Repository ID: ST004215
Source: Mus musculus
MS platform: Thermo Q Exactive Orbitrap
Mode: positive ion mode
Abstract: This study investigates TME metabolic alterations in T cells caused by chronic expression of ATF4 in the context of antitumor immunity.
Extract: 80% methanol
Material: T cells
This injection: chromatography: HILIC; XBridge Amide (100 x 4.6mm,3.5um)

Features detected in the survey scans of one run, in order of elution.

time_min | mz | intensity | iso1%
18.08 | 153.065 | 2.2e4 | -
18.08 | 136.021 | 1.9e4 | -
18.11 | 118.082 | 7.8e4 | -
18.11 | 132.085 | 6.7e4 | -
18.11 | 139.097 | 3.8e4 | -
18.14 | 124.024 | 1.9e4 | -
18.17 | 133.099 | 1.2e5 | -
18.17 | 146.170 | 6.7e4 | -
18.17 | 112.896 | 5.9e4 | -
18.17 | 217.154 | 2.5e4 | -
18.17 | 180.077 | 2.2e4 | -
18.20 | 132.097 | 2.8e5 | -
18.20 | 222.029 | 6.6e4 | -
18.20 | 166.093 | 2.0e4 | -
18.20 | 215.102 | 2.0e4 | -
18.23 | 132.098 | 2.4e5 | -
18.23 | 206.055 | 7.0e4 | -
18.23 | 130.065 | 3.5e4 | -
18.23 | 60.057 | 1.9e4 | -
18.28 | 88.076 | 5.5e5 | -
18.28 | 183.124 | 3.0e4 | -
18.28 | 191.081 | 2.1e4 | -
18.31 | 132.086 | 6.1e4 | -
18.31 | 243.134 | 2.0e4 | -
18.34 | 118.082 | 7.1e4 | -
18.34 | 132.120 | 6.8e4 | -
18.40 | 197.092 | 2.5e4 | -
18.40 | 153.066 | 2.2e4 | -
18.43 | 198.711 | 1.3e5 | -
18.45 | 60.057 | 2.0e4 | -
18.51 | 159.092 | 2.0e4 | -
18.51 | 133.061 | 1.9e4 | -
18.51 | 161.079 | 1.8e4 | -
18.60 | 210.160 | 1.9e4 | -
18.66 | 133.107 | 7.4e4 | -
18.66 | 231.124 | 5.2e4 | -
18.66 | 433.383 | 2.4e4 | -
18.69 | 133.099 | 1.1e5 | -
18.69 | 239.149 | 3.1e4 | -
18.74 | 286.248 | 2.8e4 | -
18.77 | 181.108 | 3.0e4 | -
18.77 | 129.074 | 2.2e4 | -
18.80 | 146.173 | 5.5e4 | -
18.80 | 146.174 | 3.0e4 | -
18.80 | 210.100 | 2.3e4 | -
18.80 | 137.065 | 2.2e4 | -
18.83 | 230.140 | 4.5e5 | -
18.83 | 132.097 | 2.7e5 | -
18.83 | 145.097 | 5.8e4 | -
18.83 | 208.108 | 5.6e4 | -
18.83 | 187.107 | 2.9e4 | -
18.83 | 210.123 | 2.7e4 | -
18.83 | 201.123 | 2.6e4 | -
18.83 | 146.154 | 2.6e4 | -
18.83 | 153.065 | 2.0e4 | -
18.83 | 217.154 | 1.9e4 | -
18.83 | 208.075 | 1.9e4 | -
18.83 | 164.082 | 1.9e4 | -
18.83 | 196.118 | 1.9e4 | -
18.83 | 168.102 | 1.8e4 | -
18.86 | 198.710 | 1.3e5 | -
18.86 | 155.081 | 7.8e4 | -
18.86 | 132.061 | 2.4e4 | -
18.86 | 230.149 | 2.2e4 | -
18.86 | 261.123 | 1.9e4 | -
18.89 | 198.087 | 5.0e4 | -
18.89 | 182.117 | 2.0e4 | -
18.91 | 146.159 | 9.6e4 | -
18.91 | 118.082 | 6.7e4 | -
18.91 | 132.143 | 2.1e4 | -
18.94 | 230.158 | 1.9e4 | -
18.97 | 118.092 | 6.0e4 | -
18.97 | 152.888 | 1.9e4 | -
19.00 | 166.093 | 2.2e4 | -
19.00 | 180.077 | 2.0e4 | -
19.03 | 171.185 | 1.2e5 | -
19.06 | 132.118 | 4.8e4 | -
19.06 | 214.143 | 2.0e4 | -
19.09 | 132.085 | 8.4e4 | -
19.09 | 148.097 | 7.0e4 | -
19.09 | 105.102 | 2.4e4 | -
19.09 | 118.072 | 2.1e4 | -
19.09 | 220.133 | 1.9e4 | -
19.11 | 195.076 | 3.1e4 | -
19.11 | 179.126 | 2.4e4 | -
19.11 | 169.076 | 2.1e4 | -
19.11 | 168.076 | 1.9e4 | -
19.14 | 156.081 | 2.0e4 | -
19.14 | 153.065 | 1.8e4 | -
19.14 | 212.164 | 1.8e4 | -
19.17 | 133.099 | 1.1e5 | -
19.17 | 201.159 | 4.7e4 | -
19.20 | 183.091 | 2.3e4 | -
19.20 | 274.274 | 2.1e4 | -
19.20 | 394.289 | 2.1e4 | -
19.20 | 266.151 | 2.1e4 | -
19.23 | 132.085 | 6.6e4 | -
19.23 | 60.058 | 3.2e4 | -
19.29 | 132.097 | 2.2e5 | -
19.32 | 133.099 | 1.1e5 | -
19.32 | 153.065 | 2.8e4 | -
19.32 | 228.123 | 2.0e4 | -
19.40 | 132.061 | 2.4e4 | -
19.43 | 153.066 | 2.0e4 | -
19.46 | 168.077 | 1.9e4 | -
19.49 | 80.993 | 3.1e4 | -
19.55 | 144.982 | 3.8e4 | -
19.55 | 132.088 | 2.2e4 | -
19.55 | 75.092 | 1.9e4 | -
19.57 | 256.175 | 4.6e4 | -
19.57 | 146.176 | 2.4e4 | -
19.60 | 98.919 | 2.6e4 | -
19.60 | 192.159 | 2.5e4 | -
19.60 | 137.079 | 1.9e4 | -
19.63 | 132.097 | 2.2e5 | -
19.63 | 133.099 | 9.2e4 | -
19.69 | 132.097 | 2.3e5 | -
19.69 | 146.159 | 1.1e5 | -
19.69 | 118.082 | 6.4e4 | -
19.69 | 80.948 | 2.3e4 | -
19.72 | 132.113 | 3.2e4 | -
19.72 | 191.081 | 2.3e4 | -
19.80 | 83.063 | 3.4e4 | -
19.80 | 192.102 | 1.8e4 | -
19.83 | 118.083 | 6.7e4 | -
19.83 | 214.143 | 2.2e4 | -
19.83 | 210.112 | 2.0e4 | -
19.83 | 208.133 | 1.9e4 | -
19.89 | 195.123 | 2.5e5 | -
19.89 | 178.122 | 1.5e5 | -
19.89 | 173.078 | 5.1e4 | -
19.89 | 176.139 | 4.8e4 | -
19.89 | 170.092 | 2.3e4 | -
19.89 | 247.166 | 2.1e4 | -
19.89 | 172.108 | 1.9e4 | -
19.89 | 212.164 | 1.8e4 | -
19.92 | 147.084 | 1.8e5 | -
19.92 | 192.138 | 2.4e4 | -
19.92 | 102.066 | 2.4e4 | -
19.92 | 230.186 | 2.2e4 | -
19.92 | 156.113 | 1.9e4 | -
19.95 | 204.123 | 6.7e4 | -
19.95 | 218.211 | 2.6e4 | -
19.95 | 217.154 | 2.3e4 | -
19.95 | 168.102 | 2.2e4 | -
20.01 | 222.112 | 6.4e4 | -
20.01 | 189.052 | 4.8e4 | -
20.01 | 108.068 | 2.4e4 | -
20.01 | 66.034 | 2.1e4 | -
20.01 | 138.919 | 2.0e4 | -
20.01 | 166.105 | 1.9e4 | -
20.03 | 137.071 | 7.3e4 | -
20.03 | 134.117 | 6.5e4 | -
20.03 | 196.126 | 2.5e4 | -
20.03 | 200.139 | 1.9e4 | -
20.06 | 132.085 | 4.5e4 | -
20.06 | 233.078 | 2.8e4 | -
20.06 | 153.065 | 1.8e4 | -
20.09 | 194.117 | 2.3e5 | -
20.09 | 198.711 | 1.4e5 | -
20.09 | 139.098 | 3.7e4 | -
20.09 | 146.145 | 3.0e4 | -
20.09 | 168.113 | 2.7e4 | -
20.09 | 200.176 | 2.1e4 | -
20.09 | 150.102 | 1.8e4 | -
20.12 | 203.223 | 4.9e5 | 10
20.12 | 240.144 | 3.1e4 | -
20.12 | 110.096 | 2.9e4 | -
20.12 | 226.210 | 2.5e4 | -
20.12 | 137.065 | 2.0e4 | -
20.12 | 182.129 | 1.9e4 | -
20.21 | 170.092 | 2.1e4 | -
20.24 | 133.099 | 6.6e4 | -
20.24 | 213.207 | 5.4e4 | -
20.24 | 308.217 | 4.2e4 | -
20.24 | 252.972 | 2.2e4 | -
20.24 | 262.977 | 2.1e4 | -
20.26 | 146.159 | 1.3e5 | -
20.26 | 148.172 | 4.7e4 | -
20.26 | 231.218 | 4.2e4 | -
20.26 | 257.233 | 3.8e4 | -
20.26 | 120.102 | 3.1e4 | -
20.26 | 316.051 | 2.6e4 | -
20.26 | 254.160 | 2.2e4 | -
20.29 | 224.088 | 8.1e4 | -
20.29 | 245.233 | 6.8e4 | -
20.29 | 166.051 | 5.7e4 | -
20.29 | 208.075 | 2.8e4 | -
20.29 | 212.851 | 2.4e4 | -
20.29 | 210.100 | 2.0e4 | -
20.32 | 183.061 | 1.9e5 | -
20.32 | 206.077 | 1.8e5 | -
20.32 | 174.896 | 8.6e4 | -
20.32 | 243.082 | 4.6e4 | -
20.32 | 222.001 | 3.5e4 | -
20.32 | 294.854 | 2.9e4 | -
20.32 | 185.059 | 2.8e4 | -
20.32 | 206.027 | 2.7e4 | -
20.32 | 256.899 | 2.5e4 | -
20.35 | 225.072 | 3.9e5 | 11
20.35 | 236.149 | 2.6e5 | 11
20.35 | 225.207 | 1.9e5 | -
20.35 | 184.045 | 1.8e5 | 12
20.35 | 241.049 | 1.5e5 | 13
20.35 | 146.160 | 9.7e4 | -
20.35 | 162.112 | 9.4e4 | -
20.35 | 60.064 | 9.0e4 | -
20.35 | 60.058 | 3.5e4 | -
20.35 | 263.027 | 3.4e4 | -
20.35 | 164.128 | 3.0e4 | -
20.35 | 146.145 | 2.8e4 | -
20.35 | 217.118 | 2.2e4 | -
20.38 | 147.162 | 2.2e5 | 8
20.38 | 113.107 | 1.7e5 | -
20.38 | 139.050 | 1.6e5 | -
20.38 | 112.112 | 1.0e5 | -
20.38 | 200.023 | 9.4e4 | -
20.38 | 126.074 | 8.6e4 | -
20.38 | 103.087 | 4.5e4 | -
20.38 | 231.133 | 4.0e4 | -
20.38 | 124.024 | 2.6e4 | -
20.38 | 159.076 | 2.1e4 | -
20.41 | 260.044 | 3.4e4 | -
20.41 | 244.066 | 3.0e4 | -
20.41 | 252.144 | 2.0e4 | -
20.44 | 132.097 | 1.6e5 | -
20.44 | 146.075 | 2.3e4 | -
20.52 | 190.144 | 4.1e4 | -
20.55 | 118.082 | 4.0e4 | -
20.58 | 167.081 | 5.4e4 | -
20.58 | 154.061 | 3.7e4 | -
20.58 | 201.072 | 3.1e4 | -
20.58 | 119.083 | 2.1e4 | -
20.58 | 212.139 | 2.0e4 | -
20.58 | 261.123 | 1.9e4 | -
20.58 | 214.118 | 1.9e4 | -
20.61 | 183.113 | 1.2e5 | -
20.61 | 213.123 | 1.0e5 | -
20.61 | 167.093 | 9.4e4 | -
20.61 | 156.102 | 4.8e4 | -
20.61 | 138.055 | 3.6e4 | -
20.61 | 146.092 | 2.9e4 | -
20.64 | 151.096 | 1.9e5 | -
20.64 | 199.090 | 3.7e4 | -
20.64 | 176.128 | 3.7e4 | -
20.64 | 180.102 | 2.9e4 | -
20.67 | 150.058 | 4.9e5 | -
20.67 | 130.086 | 4.6e5 | -
20.67 | 197.128 | 2.7e5 | -
20.67 | 70.065 | 1.4e5 | -
20.67 | 133.099 | 6.0e4 | -
20.67 | 128.107 | 5.7e4 | -
20.67 | 202.107 | 5.6e4 | -
20.70 | 199.180 | 4.1e5 | 12
20.70 | 128.071 | 3.5e5 | -
20.70 | 227.139 | 1.0e5 | -
20.70 | 186.112 | 6.4e4 | -
20.70 | 146.117 | 4.5e4 | -
20.70 | 288.195 | 4.3e4 | -
20.70 | 142.086 | 3.9e4 | -
20.70 | 202.056 | 3.1e4 | -
20.70 | 153.066 | 2.3e4 | -
20.70 | 228.123 | 2.3e4 | -
20.70 | 125.043 | 2.2e4 | -
20.73 | 139.086 | 3.3e5 | 8
20.73 | 129.066 | 1.3e5 | -
20.73 | 131.081 | 7.7e4 | -
20.73 | 158.081 | 6.9e4 | -
20.73 | 84.044 | 5.3e4 | -
20.73 | 202.144 | 3.9e4 | -
20.73 | 141.113 | 2.2e4 | -
20.76 | 172.097 | 1.4e5 | -
20.76 | 195.113 | 9.7e4 | -
20.76 | 169.097 | 8.6e4 | -
20.76 | 174.112 | 8.3e4 | -
20.76 | 160.097 | 8.1e4 | -
20.76 | 181.097 | 6.1e4 | -
20.76 | 174.076 | 5.2e4 | -
20.76 | 190.107 | 3.9e4 | -
20.76 | 152.128 | 2.5e4 | -
20.76 | 79.021 | 2.5e4 | -
20.76 | 101.115 | 1.9e4 | -
20.79 | 272.185 | 4.4e4 | -
20.79 | 170.117 | 3.9e4 | -
20.82 | 98.060 | 2.3e4 | -
20.82 | 220.133 | 2.0e4 | -
20.84 | 86.060 | 1.7e5 | -
20.84 | 163.111 | 2.5e4 | -
20.87 | 180.159 | 7.4e4 | -
20.96 | 129.074 | 2.7e4 | -
21.02 | 114.091 | 7.8e4 | -
21.02 | 135.101 | 5.9e4 | -
21.02 | 188.092 | 5.9e4 | -
21.02 | 192.102 | 2.3e4 | -
21.05 | 154.086 | 7.6e4 | -
21.05 | 193.097 | 2.4e4 | -
21.14 | 151.086 | 1.7e5 | -
21.14 | 211.144 | 1.2e5 | -
21.14 | 111.055 | 9.5e4 | -
21.14 | 172.133 | 5.3e4 | -
21.14 | 200.128 | 4.7e4 | -
21.14 | 132.120 | 3.1e4 | -
21.14 | 198.149 | 2.5e4 | -
21.14 | 146.087 | 2.3e4 | -
21.14 | 180.121 | 2.3e4 | -
21.14 | 161.071 | 2.3e4 | -
21.14 | 168.102 | 2.2e4 | -
21.14 | 286.237 | 2.2e4 | -
21.17 | 69.045 | 4.7e5 | -
21.23 | 154.044 | 3.6e4 | -
21.26 | 144.102 | 1.8e5 | -
21.29 | 132.097 | 1.0e5 | -
21.29 | 132.098 | 9.8e4 | -
21.29 | 152.070 | 5.7e4 | -
21.29 | 118.082 | 3.4e4 | -
21.29 | 228.232 | 2.3e4 | -
21.29 | 246.133 | 2.2e4 | -
21.29 | 103.050 | 2.0e4 | -
21.31 | 77.071 | 9.8e4 | -
21.31 | 146.159 | 8.3e4 | -
21.31 | 126.091 | 4.2e4 | -
21.31 | 118.082 | 3.2e4 | -
21.31 | 214.143 | 2.6e4 | -
21.31 | 199.039 | 2.5e4 | -
21.31 | 244.165 | 1.9e4 | -
21.34 | 140.070 | 3.8e4 | -
21.34 | 184.133 | 2.5e4 | -
21.34 | 135.080 | 2.4e4 | -
21.34 | 232.154 | 2.1e4 | -
21.37 | 242.175 | 3.8e4 | -
21.37 | 198.131 | 2.9e4 | -
21.43 | 230.149 | 2.0e4 | -
21.46 | 146.175 | 2.3e4 | -
21.58 | 216.121 | 4.6e4 | -
21.58 | 118.082 | 3.2e4 | -
21.58 | 196.118 | 2.7e4 | -
21.58 | 186.123 | 1.8e4 | -
21.61 | 212.164 | 3.0e4 | -
21.61 | 216.159 | 2.6e4 | -
21.61 | 213.102 | 2.0e4 | -
21.61 | 127.058 | 1.9e4 | -
21.70 | 146.159 | 9.5e4 | -
21.70 | 218.138 | 3.1e4 | -
21.70 | 244.190 | 2.3e4 | -
21.70 | 230.175 | 2.2e4 | -
21.73 | 152.090 | 2.0e4 | -
21.76 | 188.128 | 8.1e4 | -
21.76 | 118.091 | 3.4e4 | -
21.76 | 146.087 | 2.1e4 | -
21.79 | 118.083 | 2.7e4 | -
21.85 | 152.047 | 9.4e4 | -
21.88 | 198.209 | 1.2e5 | -
21.88 | 168.122 | 1.1e5 | -
21.88 | 148.656 | 8.8e4 | -
21.88 | 296.305 | 5.5e4 | -
21.88 | 146.185 | 2.5e4 | -
21.88 | 210.112 | 1.9e4 | -
21.88 | 168.138 | 1.8e4 | -
21.91 | 157.133 | 4.6e4 | -
21.91 | 137.079 | 3.0e4 | -
21.96 | 198.710 | 2.6e4 | -
22.02 | 149.158 | 2.4e4 | -
22.11 | 132.120 | 1.9e4 | -
22.14 | 89.071 | 2.4e5 | -
22.26 | 146.160 | 7.2e4 | -
22.44 | 146.159 | 1.1e5 | -
22.44 | 146.173 | 4.5e4 | -
22.47 | 168.122 | 1.0e5 | -
22.56 | 132.097 | 7.1e4 | -
22.56 | 132.097 | 6.9e4 | -
22.59 | 229.202 | 4.6e4 | -
22.68 | 146.160 | 8.0e4 | -
22.86 | 132.085 | 1.9e4 | -
22.92 | 96.044 | 1.5e5 | -
22.92 | 168.123 | 9.1e4 | -
22.95 | 69.045 | 5.2e5 | -
22.95 | 146.159 | 1.1e5 | -
22.95 | 132.097 | 7.2e4 | -
22.95 | 146.185 | 2.3e4 | -
22.95 | 118.083 | 1.9e4 | -
22.98 | 164.128 | 2.4e4 | -
23.25 | 146.160 | 6.6e4 | -
23.28 | 132.121 | 2.0e4 | -
23.34 | 132.097 | 6.3e4 | -
23.34 | 146.145 | 2.2e4 | -
23.34 | 179.126 | 2.2e4 | -
23.43 | 123.055 | 5.4e5 | -
23.46 | 178.122 | 1.7e5 | -
23.68 | 146.145 | 2.4e4 | -
24.13 | 132.097 | 4.9e4 | -
24.32 | 140.107 | 6.3e4 | -
24.53 | 144.048 | 6.2e4 | -
24.56 | 132.098 | 4.4e4 | -
24.56 | 286.248 | 4.1e4 | -
24.56 | 192.138 | 2.4e4 | -
24.56 | 212.128 | 1.9e4 | -
24.59 | 228.196 | 1.7e5 | -
24.59 | 444.331 | 1.0e5 | 26
24.59 | 400.305 | 8.1e4 | -
24.59 | 156.081 | 6.4e4 | -
